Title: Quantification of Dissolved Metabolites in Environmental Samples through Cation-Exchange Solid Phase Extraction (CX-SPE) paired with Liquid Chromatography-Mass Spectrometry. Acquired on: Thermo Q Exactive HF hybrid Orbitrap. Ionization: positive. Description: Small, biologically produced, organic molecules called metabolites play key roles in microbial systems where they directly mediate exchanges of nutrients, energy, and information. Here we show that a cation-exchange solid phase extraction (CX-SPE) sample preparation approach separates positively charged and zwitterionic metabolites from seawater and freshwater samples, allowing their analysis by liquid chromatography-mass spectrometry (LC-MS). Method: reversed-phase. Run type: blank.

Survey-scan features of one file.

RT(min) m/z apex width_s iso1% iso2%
9.67 327.159 1.6e5 3 21 -
9.67 329.215 8.9e4 7 - -
9.67 111.021 4.4e5 32 - -
9.69 124.041 1.3e5 19 - -
9.69 488.207 7.9e4 4 - -
9.70 468.166 8.7e4 4 26 -
9.70 256.227 8.1e4 7 - -
9.71 95.050 3.1e5 30 - -
9.71 404.265 1.5e5 8 21 -
9.71 355.238 3.7e5 3 22 -
9.72 265.123 5.3e5 3 18 -
9.72 299.258 1.2e5 3 - -
9.72 153.993 8.7e4 284 - -
9.72 281.248 1.1e5 3 - -
9.72 313.235 8.4e4 3 - -
9.73 474.210 3.3e5 5 23 -
9.73 291.253 1.9e5 3 16 -
9.73 219.138 1.2e5 3 - -
9.73 222.583 1.1e5 3 40 -
9.73 337.105 4.5e5 4 19 -
9.73 308.280 3.8e5 3 17 -
9.73 360.181 3.1e5 3 19 -
9.73 279.207 2.9e5 4 22 -
9.73 315.123 1.8e5 4 23 -
9.74 332.149 2.2e5 4 21 -
9.76 430.202 1.9e5 4 33 -
9.77 335.279 3.2e5 3 18 -
9.77 380.337 7.9e4 3 - -
9.77 357.261 9.5e4 3 - -
9.78 239.623 1.8e5 3 27 -
9.79 356.280 9.1e4 3 - -
9.79 91.030 9.1e4 21 - -
9.79 230.248 7.7e4 4 - -
9.79 332.280 3.0e5 3 22 -
9.79 379.306 1.9e5 3 - -
9.79 279.232 1.8e5 3 19 -
9.79 315.253 1.6e5 3 19 -
9.79 401.288 1.4e5 4 - -
9.79 218.130 1.1e5 2 24 -
9.80 263.107 3.2e5 3 21 -
9.80 297.243 1.9e5 3 20 -
9.81 281.117 4.4e5 3 21 -
9.81 440.359 3.8e5 3 25 -
9.82 331.230 3.3e5 7 22 -
9.82 484.385 9.6e4 3 - -
9.82 299.034 9.3e4 5 - -
9.83 239.107 1.5e5 3 - -
9.83 299.258 1.4e5 3 30 -
9.84 188.564 3.4e5 6 - -
9.84 219.138 9.1e4 3 - -
9.86 102.092 2.3e5 15 - -
9.89 221.576 1.6e5 4 25 -
9.90 200.201 1.2e5 3 - -
9.91 502.242 1.9e5 5 28 -
9.91 166.065 1.3e5 332 21 -
9.91 124.041 1.1e5 6 - -
9.91 442.202 2.1e5 4 29 -
9.91 315.253 1.1e5 6 - -
9.91 313.180 1.0e5 3 - -
9.93 188.564 3.7e5 15 - -
9.93 468.166 8.2e4 5 - -
9.94 371.093 4.7e5 8 25 -
9.95 430.202 1.9e5 4 28 -
9.98 302.306 2.0e5 8 23 -
9.98 167.994 1.5e5 7 - -
9.99 274.036 2.7e5 5 19 12
10.00 94.546 1.3e5 8 - -
10.01 95.050 2.4e5 2 - -
10.02 169.009 8.6e4 320 - -
10.02 218.102 1.1e5 3 - -
10.02 440.175 8.4e4 3 - -
10.03 273.112 1.4e5 3 19 -
10.03 458.197 1.9e5 5 30 -
10.04 102.092 2.0e5 5 - -
10.05 278.910 8.2e4 245 - -
10.06 408.181 8.0e4 4 - -
10.06 380.150 1.4e5 4 - -
10.06 124.041 1.2e5 13 - -
10.07 95.050 2.8e5 16 - -
10.08 158.981 1.1e5 270 - -
10.08 152.036 8.2e4 258 - -
10.09 209.077 1.2e5 39 - -
10.10 94.547 8.6e4 2 - -
10.11 256.133 2.5e5 3 20 -
10.11 285.112 2.2e5 3 22 -
10.11 488.226 3.2e5 4 25 -
10.11 102.092 2.1e5 3 - -
10.11 123.545 1.3e5 263 - -
10.11 336.254 8.4e4 3 - -
10.14 255.232 9.3e4 5 - -
10.14 447.199 7.9e4 5 - -
10.15 371.093 3.5e5 5 24 9
10.15 279.232 8.2e4 9 - -
10.16 347.216 2.4e5 4 - -
10.18 94.546 1.3e5 6 - -
10.18 212.032 8.3e4 263 - -
10.19 188.564 3.3e5 4 - -
10.20 258.279 2.3e5 3 14 -
10.20 124.041 1.0e5 2 - -
10.22 140.015 8.5e4 325 - -
10.23 277.180 5.0e5 3 21 -
10.23 319.227 3.0e5 3 21 -
10.23 458.197 1.6e5 7 32 -
10.24 221.117 1.4e5 3 - -
10.25 188.564 3.1e5 2 - -
10.25 102.092 2.0e5 6 - -
10.27 442.202 1.3e5 3 38 -
10.28 399.251 3.6e5 3 20 -
10.28 124.041 1.2e5 10 - -
10.30 148.025 1.4e5 5 - -
10.30 318.301 1.3e5 3 24 -
10.30 94.546 1.1e5 11 - -
10.31 188.564 3.2e5 4 - -
10.31 322.296 2.5e5 3 20 -
10.31 358.980 1.4e5 5 - -
10.31 209.987 8.2e4 382 - -
10.31 95.050 2.4e5 5 - -
10.31 305.269 1.6e5 3 - -
10.32 209.077 1.2e5 110 - -
10.32 261.243 9.3e4 3 - -
10.32 388.212 1.0e5 3 - -
10.32 309.206 9.3e4 4 - -
10.32 273.112 7.8e4 3 - -
10.33 343.154 1.3e5 3 - -
10.33 163.075 2.0e5 3 11 -
10.33 365.136 9.9e4 4 - -
10.34 380.150 9.7e4 5 24 -
10.35 94.546 1.2e5 8 - -
10.37 356.280 1.6e5 3 16 -
10.37 293.175 1.2e5 3 28 -
10.37 312.253 7.9e4 4 - -
10.37 124.041 9.9e4 4 - -
10.37 470.197 8.3e4 5 - -
10.38 95.050 2.4e5 43 - -
10.39 442.202 1.4e5 3 34 -
10.40 271.227 3.1e5 5 22 -
10.40 275.201 7.6e4 17 - -
10.40 430.244 1.0e5 4 27 -
10.40 536.244 8.2e4 4 39 -
10.44 219.174 2.0e5 4 17 -
10.44 91.030 1.0e5 30 - -
10.45 102.092 1.9e5 8 - -
10.45 249.185 2.9e5 3 19 -
10.45 380.078 9.5e4 3 29 -
10.46 188.564 3.2e5 13 - -
10.46 293.211 1.4e5 4 24 -
10.47 502.242 2.0e5 4 33 -
10.47 102.092 2.0e5 2 - -
10.49 102.092 2.0e5 3 - -
10.50 461.215 7.7e4 5 - -
10.50 124.041 1.1e5 14 - -
10.51 95.044 1.8e5 303 - -
10.52 347.212 1.2e5 3 37 -
10.53 302.154 5.2e5 3 25 -
10.53 327.253 2.2e5 4 - -
10.55 512.417 3.2e5 3 26 -
10.55 556.443 1.3e5 4 - -
10.55 468.390 5.0e5 3 26 -
10.55 372.136 1.4e5 3 32 -
10.56 327.078 4.6e5 3 19 -
10.56 407.051 3.9e5 9 - -
10.56 406.057 2.6e5 9 - -
10.56 437.215 1.4e5 4 20 -
10.57 115.016 1.7e5 302 - -
10.57 311.164 1.2e5 3 23 -
10.57 429.319 9.8e4 4 - -
10.57 363.311 9.1e4 4 - -
10.58 380.337 4.0e5 4 23 -
10.58 336.311 1.7e5 4 21 -
10.59 188.564 3.0e5 2 - -
10.59 269.190 1.3e5 3 - -
10.59 408.054 9.5e4 9 - -
10.60 288.232 1.9e5 3 26 -
10.60 293.211 1.4e5 5 21 -
10.61 188.564 2.9e5 2 - -
10.61 168.010 8.7e4 336 - -
10.64 111.021 4.6e5 16 - -
10.64 233.194 3.3e5 4 16 -
10.64 188.563 3.0e5 2 - -
10.64 453.257 9.0e4 4 - -
10.66 388.212 4.4e5 6 23 -
10.66 343.154 4.8e5 7 22 -
10.66 279.159 4.7e5 6 16 -
10.67 360.181 3.7e5 7 23 -
10.67 124.041 1.1e5 10 - -
10.67 105.034 1.1e5 7 - -
10.67 458.322 9.4e4 7 - -
10.68 188.563 2.9e5 2 - -
10.68 556.443 8.2e4 4 - -
10.69 480.336 9.8e4 5 - -
10.70 188.564 3.1e5 2 - -
10.70 277.180 1.2e5 4 - -
10.70 512.417 1.1e5 4 24 -
10.70 219.607 1.1e5 4 - -
10.71 324.217 1.2e5 6 21 -
10.71 271.206 2.2e5 3 20 -
10.71 301.141 1.5e5 6 - -
10.71 468.390 1.2e5 4 25 -
10.71 402.250 8.3e4 5 - -
10.71 205.086 7.9e4 3 - -
